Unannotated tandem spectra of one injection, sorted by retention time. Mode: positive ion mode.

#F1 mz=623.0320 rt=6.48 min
623.0307 = 1000, 558.0158 = 260, 541.0078 = 101, 540.0048 = 783, 477.9849 = 320, 475.9886 = 165, 457.9789 = 60, 455.9818 = 170, 415.9659 = 101, 413.9717 = 131, 395.9610 = 67, 393.9639 = 153, 351.9510 = 56, 331.9427 = 101

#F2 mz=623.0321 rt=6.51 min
623.0311 = 1000, 558.0167 = 261, 541.0059 = 87, 540.0051 = 838, 477.9840 = 291, 475.9886 = 228, 455.9822 = 190, 415.9650 = 113, 413.9690 = 110, 393.9625 = 163, 353.9427 = 52, 331.9433 = 117, 290.9136 = 59, 289.9315 = 65

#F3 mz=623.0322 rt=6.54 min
623.0316 = 1000, 558.0144 = 243, 541.0057 = 81, 540.0027 = 789, 477.9861 = 320, 475.9912 = 198, 455.9829 = 125, 415.9672 = 92, 413.9727 = 115, 393.9617 = 149, 373.9606 = 44, 353.9496 = 47, 351.9501 = 64, 331.9444 = 71

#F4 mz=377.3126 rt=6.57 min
377.3106 = 415, 251.1666 = 39, 197.1143 = 37, 171.0956 = 80, 160.1004 = 59, 159.0966 = 406, 158.0844 = 97, 157.0804 = 1000, 155.0643 = 48, 149.1123 = 99, 145.0767 = 37, 142.0565 = 51, 141.0475 = 40, 93.0420 = 43

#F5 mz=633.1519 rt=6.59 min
633.1499 = 1000, 631.4211 = 45, 373.0868 = 29, 360.0214 = 44, 358.0654 = 49, 357.0589 = 66, 356.0582 = 56, 337.2668 = 34, 301.0529 = 30, 299.0462 = 70, 267.9824 = 27, 165.1074 = 35, 137.0732 = 34

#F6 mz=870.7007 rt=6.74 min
870.6954 = 146, 867.7620 = 26, 848.5323 = 42, 599.5037 = 23, 566.3045 = 41, 549.2924 = 51, 548.2953 = 47, 345.1912 = 57, 186.0579 = 24, 185.0571 = 123, 184.0546 = 1000, 123.0592 = 23

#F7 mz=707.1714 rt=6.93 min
707.1713 = 1000, 613.4827 = 48, 595.4733 = 35, 361.0150 = 41, 360.0223 = 39, 357.0606 = 75, 355.0605 = 91, 301.0449 = 82, 299.0518 = 42, 286.9999 = 69, 284.9979 = 45, 281.0362 = 37, 225.0422 = 55, 80.9232 = 34

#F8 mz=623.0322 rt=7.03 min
623.0317 = 1000, 558.0139 = 279, 541.0113 = 65, 540.0030 = 765, 477.9857 = 299, 475.9892 = 236, 455.9817 = 117, 415.9680 = 141, 413.9711 = 121, 393.9619 = 169, 351.9500 = 49, 331.9463 = 135, 290.9221 = 59, 289.9303 = 48

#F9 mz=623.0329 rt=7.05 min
623.0311 = 1000, 558.0150 = 261, 541.0012 = 127, 540.0040 = 927, 477.9840 = 307, 475.9879 = 164, 457.9795 = 56, 455.9809 = 188, 415.9657 = 92, 413.9684 = 117, 393.9660 = 198, 351.9495 = 61, 331.9439 = 103, 309.9444 = 51

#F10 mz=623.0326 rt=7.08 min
623.0328 = 1000, 558.0166 = 229, 541.0078 = 112, 540.0036 = 724, 477.9865 = 313, 475.9912 = 160, 455.9824 = 194, 415.9636 = 87, 413.9701 = 97, 393.9639 = 172, 351.9485 = 56, 331.9470 = 68, 329.9492 = 54, 289.9317 = 76

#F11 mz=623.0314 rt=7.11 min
623.0325 = 1000, 558.0137 = 223, 541.0098 = 123, 540.0037 = 757, 477.9847 = 260, 475.9897 = 213, 455.9799 = 144, 415.9643 = 123, 413.9712 = 104, 393.9644 = 148, 353.9433 = 48, 351.9502 = 63, 331.9490 = 71, 289.9303 = 84

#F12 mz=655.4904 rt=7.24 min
655.4894 = 1000, 375.2412 = 75, 337.2645 = 89, 320.2166 = 52, 319.2163 = 134, 119.0622 = 135

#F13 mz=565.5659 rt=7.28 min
565.5627 = 94, 523.3707 = 88, 329.3421 = 35, 328.3381 = 75, 327.3282 = 271, 311.3023 = 226, 310.2997 = 898, 309.3131 = 256, 300.2942 = 36, 299.2937 = 172, 283.2737 = 160, 282.2672 = 1000, 281.2834 = 228, 149.0405 = 36

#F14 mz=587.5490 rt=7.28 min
587.5482 = 1000, 585.4691 = 24, 529.4478 = 26, 523.3729 = 34

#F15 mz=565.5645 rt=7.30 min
565.5578 = 98, 563.3866 = 32, 328.3281 = 29, 327.3272 = 269, 312.3018 = 29, 311.3028 = 263, 310.2998 = 1000, 309.3171 = 237, 300.2920 = 33, 299.2937 = 251, 283.2682 = 143, 282.2666 = 993, 281.2820 = 188, 123.0943 = 36

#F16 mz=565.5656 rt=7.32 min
565.5643 = 83, 563.3791 = 20, 328.3337 = 34, 327.3266 = 219, 312.3092 = 50, 311.3038 = 259, 310.3004 = 825, 309.3155 = 145, 299.2942 = 247, 284.2775 = 42, 283.2710 = 193, 282.2670 = 1000, 281.2843 = 124

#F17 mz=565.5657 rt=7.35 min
565.5640 = 86, 563.3688 = 26, 328.3289 = 76, 327.3258 = 175, 312.3052 = 21, 311.3041 = 258, 310.3004 = 948, 309.3155 = 232, 300.2986 = 21, 299.2940 = 269, 284.2782 = 23, 283.2705 = 169, 282.2667 = 1000, 281.2821 = 194

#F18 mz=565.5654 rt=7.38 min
565.5651 = 79, 328.3278 = 40, 327.3276 = 280, 312.3050 = 21, 311.3026 = 272, 310.3009 = 962, 309.3155 = 159, 301.2953 = 21, 300.3033 = 47, 299.2946 = 383, 284.2767 = 20, 283.2703 = 233, 282.2671 = 1000, 281.2821 = 148

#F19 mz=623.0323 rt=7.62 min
623.0291 = 1000, 558.0167 = 214, 540.9999 = 55, 540.0023 = 807, 477.9846 = 300, 475.9874 = 231, 455.9840 = 125, 415.9695 = 136, 413.9703 = 170, 393.9623 = 206, 353.9500 = 63, 351.9494 = 71, 331.9463 = 80, 309.9429 = 67

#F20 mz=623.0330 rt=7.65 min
623.0336 = 816, 558.0129 = 267, 541.0067 = 117, 540.0049 = 1000, 477.9854 = 406, 475.9881 = 228, 457.9798 = 70, 455.9829 = 107, 415.9644 = 147, 413.9699 = 173, 393.9634 = 175, 391.9671 = 98, 331.9435 = 98, 289.9304 = 77

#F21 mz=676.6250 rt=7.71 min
658.6154 = 67, 640.6086 = 150, 479.4278 = 44, 478.4320 = 67, 382.3609 = 121, 319.3240 = 47, 295.2759 = 44, 294.2631 = 113, 277.2581 = 177, 276.2578 = 1000, 259.2296 = 164, 147.0939 = 70, 101.0464 = 43, 96.0553 = 56

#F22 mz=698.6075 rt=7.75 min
698.6075 = 1000, 695.4747 = 59, 601.5191 = 75, 599.4980 = 134, 598.4883 = 135, 575.5145 = 57, 337.2602 = 59, 263.2228 = 121, 176.0473 = 65, 151.1299 = 55, 95.0605 = 64

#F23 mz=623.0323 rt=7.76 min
623.0315 = 1000, 558.0121 = 291, 541.0093 = 160, 540.0024 = 926, 478.9923 = 82, 477.9836 = 328, 475.9881 = 214, 455.9848 = 122, 415.9654 = 196, 413.9717 = 209, 393.9641 = 202, 373.9607 = 60, 331.9459 = 90, 289.9355 = 87

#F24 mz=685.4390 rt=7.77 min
685.4370 = 1000, 683.3792 = 58, 355.2003 = 52, 242.9272 = 58, 109.0796 = 55

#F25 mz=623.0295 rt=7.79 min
623.0315 = 1000, 621.4180 = 83, 558.0157 = 321, 541.0020 = 75, 540.0029 = 840, 477.9852 = 347, 475.9910 = 237, 457.9846 = 84, 455.9836 = 143, 415.9645 = 238, 413.9685 = 156, 393.9654 = 232, 331.9434 = 67, 289.9301 = 80

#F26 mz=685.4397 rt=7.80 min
685.4407 = 1000, 683.4597 = 51

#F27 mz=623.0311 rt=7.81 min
623.0323 = 1000, 558.0134 = 334, 541.0067 = 103, 540.0051 = 898, 478.9989 = 64, 477.9865 = 413, 475.9925 = 256, 457.9759 = 63, 455.9818 = 115, 415.9677 = 136, 413.9716 = 107, 393.9616 = 221, 353.9467 = 81, 331.9413 = 86

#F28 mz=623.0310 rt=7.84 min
623.0313 = 855, 621.4217 = 63, 558.0203 = 293, 541.0073 = 109, 540.0063 = 1000, 477.9841 = 211, 475.9879 = 176, 457.9796 = 57, 455.9777 = 109, 415.9657 = 112, 413.9687 = 175, 393.9637 = 204, 351.9527 = 54, 331.9434 = 105

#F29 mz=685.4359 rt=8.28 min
685.4409 = 1000, 683.6337 = 59, 216.9091 = 52

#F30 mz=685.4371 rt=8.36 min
685.4411 = 1000, 683.6252 = 72, 341.1459 = 39, 209.0614 = 35, 181.0627 = 36

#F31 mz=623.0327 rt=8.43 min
623.0323 = 1000, 621.4129 = 151, 558.0145 = 262, 541.0104 = 121, 540.0057 = 896, 477.9870 = 369, 475.9885 = 265, 457.9783 = 116, 455.9808 = 239, 393.9701 = 107, 331.9447 = 109, 289.9235 = 67, 251.1109 = 96, 247.9240 = 67

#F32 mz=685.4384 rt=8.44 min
685.6597 = 7, 685.4382 = 1000

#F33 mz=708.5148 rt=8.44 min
708.5132 = 58, 665.4616 = 109, 664.4599 = 328, 663.4545 = 707, 609.3967 = 86, 608.3930 = 359, 607.3922 = 892, 553.3338 = 86, 552.3325 = 468, 551.3269 = 1000, 496.2665 = 236, 495.2643 = 862, 440.2027 = 51, 439.2002 = 130

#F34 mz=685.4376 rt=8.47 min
685.4374 = 1000

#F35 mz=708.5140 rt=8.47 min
665.4603 = 64, 664.4619 = 279, 663.4536 = 625, 609.3986 = 58, 608.3951 = 365, 607.3908 = 852, 553.3337 = 42, 552.3293 = 351, 551.3270 = 1000, 497.2639 = 24, 496.2665 = 238, 495.2631 = 784, 440.1997 = 31, 439.1965 = 99

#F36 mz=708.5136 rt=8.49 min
665.4594 = 82, 664.4565 = 388, 663.4532 = 725, 609.4006 = 83, 608.3943 = 387, 607.3906 = 1000, 553.3338 = 63, 552.3293 = 403, 551.3267 = 963, 497.2673 = 50, 496.2661 = 301, 495.2625 = 885, 440.2027 = 34, 439.1998 = 154

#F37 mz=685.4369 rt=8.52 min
685.4373 = 1000

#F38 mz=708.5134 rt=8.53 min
665.4630 = 85, 664.4576 = 396, 663.4550 = 817, 609.3968 = 98, 608.3934 = 445, 607.3903 = 980, 553.3340 = 75, 552.3294 = 399, 551.3268 = 1000, 497.2685 = 69, 496.2664 = 294, 495.2621 = 923, 440.2021 = 40, 439.1978 = 142

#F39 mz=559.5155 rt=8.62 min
559.5151 = 1000, 162.0322 = 58

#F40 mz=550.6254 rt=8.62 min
550.6267 = 1000, 176.0471 = 79, 172.0184 = 56

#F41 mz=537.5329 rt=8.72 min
537.5276 = 37, 300.2958 = 53, 299.2950 = 244, 284.2762 = 30, 283.2721 = 200, 282.2669 = 1000, 281.2820 = 167

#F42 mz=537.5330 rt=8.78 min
537.5269 = 50, 535.3585 = 39, 535.3202 = 37, 499.2734 = 86, 299.2945 = 297, 284.2762 = 85, 283.2695 = 185, 282.2661 = 1000, 281.2835 = 203, 81.0417 = 31

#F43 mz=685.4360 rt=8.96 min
685.4358 = 1000, 683.5672 = 27, 683.4468 = 22, 253.1295 = 18, 218.9081 = 17, 181.0644 = 18

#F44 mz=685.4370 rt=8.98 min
685.4382 = 1000, 683.6208 = 32

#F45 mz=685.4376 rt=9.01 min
685.4375 = 1000, 683.6111 = 26, 682.4473 = 23, 451.2278 = 29, 295.1365 = 26

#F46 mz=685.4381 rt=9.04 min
685.4367 = 1000, 683.6216 = 22, 575.5021 = 25, 216.9070 = 36, 211.1187 = 22, 176.0488 = 25, 164.9928 = 27

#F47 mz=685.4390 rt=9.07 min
685.6553 = 28, 685.4389 = 1000

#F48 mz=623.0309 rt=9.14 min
623.0323 = 1000, 621.4202 = 108, 558.0189 = 319, 541.0148 = 88, 540.0032 = 827, 477.9813 = 289, 475.9914 = 156, 455.9793 = 173, 413.9707 = 158, 393.9632 = 174, 352.9355 = 88, 331.9509 = 123, 290.9186 = 78, 226.9371 = 79

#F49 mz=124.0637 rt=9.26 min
124.0635 = 1000, 122.0711 = 109, 107.0360 = 96, 83.0336 = 412, 62.9009 = 51

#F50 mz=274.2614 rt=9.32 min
274.2614 = 1000, 257.2492 = 28, 256.2483 = 214, 254.2371 = 31, 230.2327 = 59, 230.1281 = 43, 218.8509 = 35, 205.8715 = 26, 149.0754 = 27, 106.0617 = 92, 102.0664 = 86, 88.0489 = 37, 70.0336 = 38

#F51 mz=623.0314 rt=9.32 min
623.0312 = 1000, 558.0131 = 243, 541.0079 = 132, 540.0048 = 811, 478.9849 = 41, 477.9849 = 286, 475.9911 = 130, 455.9836 = 142, 415.9635 = 117, 413.9693 = 89, 393.9622 = 192, 351.9483 = 67, 331.9454 = 77, 289.9288 = 43

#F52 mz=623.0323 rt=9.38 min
623.0306 = 1000, 558.0123 = 225, 541.0082 = 76, 540.0039 = 761, 478.9830 = 46, 477.9854 = 239, 475.9872 = 139, 455.9805 = 119, 415.9682 = 97, 413.9699 = 77, 393.9632 = 138, 351.9508 = 47, 331.9433 = 75, 289.9340 = 44

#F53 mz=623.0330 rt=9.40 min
623.0308 = 1000, 558.0154 = 215, 541.0062 = 102, 540.0035 = 713, 477.9853 = 278, 475.9900 = 114, 457.9807 = 44, 455.9833 = 117, 415.9646 = 101, 413.9671 = 92, 393.9641 = 157, 351.9533 = 58, 331.9416 = 52

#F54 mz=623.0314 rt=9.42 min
623.0325 = 1000, 558.0148 = 248, 541.0033 = 97, 540.0046 = 817, 477.9864 = 273, 475.9900 = 184, 457.9812 = 43, 455.9831 = 148, 415.9656 = 154, 413.9695 = 117, 393.9634 = 189, 331.9452 = 77, 289.9351 = 42, 269.9245 = 47

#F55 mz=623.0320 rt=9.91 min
623.0326 = 1000, 558.0146 = 279, 541.0059 = 101, 540.0037 = 932, 477.9856 = 339, 475.9894 = 185, 457.9809 = 57, 455.9824 = 156, 415.9670 = 124, 413.9705 = 114, 393.9639 = 182, 351.9507 = 89, 331.9438 = 117, 289.9322 = 53

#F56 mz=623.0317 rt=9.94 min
623.0329 = 1000, 558.0143 = 230, 541.0088 = 103, 540.0042 = 783, 477.9850 = 300, 475.9872 = 157, 457.9793 = 56, 455.9833 = 175, 415.9654 = 106, 413.9720 = 110, 393.9626 = 170, 351.9517 = 74, 331.9427 = 80, 289.9317 = 64

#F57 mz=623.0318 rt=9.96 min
623.0309 = 1000, 558.0131 = 313, 541.0060 = 118, 540.0040 = 828, 477.9869 = 322, 475.9897 = 176, 455.9830 = 175, 415.9665 = 111, 413.9706 = 112, 395.9619 = 42, 393.9642 = 189, 351.9513 = 98, 331.9429 = 107, 289.9309 = 56

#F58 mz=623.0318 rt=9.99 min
623.0316 = 1000, 558.0148 = 225, 541.0057 = 104, 540.0035 = 809, 477.9854 = 300, 475.9889 = 169, 457.9762 = 55, 455.9833 = 166, 415.9679 = 94, 413.9705 = 93, 393.9629 = 127, 351.9494 = 65, 331.9431 = 84, 289.9316 = 40

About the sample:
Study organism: Several mushrooms species
Instrument: impact HD
Study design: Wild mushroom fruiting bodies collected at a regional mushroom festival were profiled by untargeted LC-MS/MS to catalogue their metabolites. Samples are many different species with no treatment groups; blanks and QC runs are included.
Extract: methanol
Setting: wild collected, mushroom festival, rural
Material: mushroom fruiting body tissue
Dataset: Mount Pisgah Mushrooms 2019 Samples
Keywords: Mushrooms, Mount Pisgah
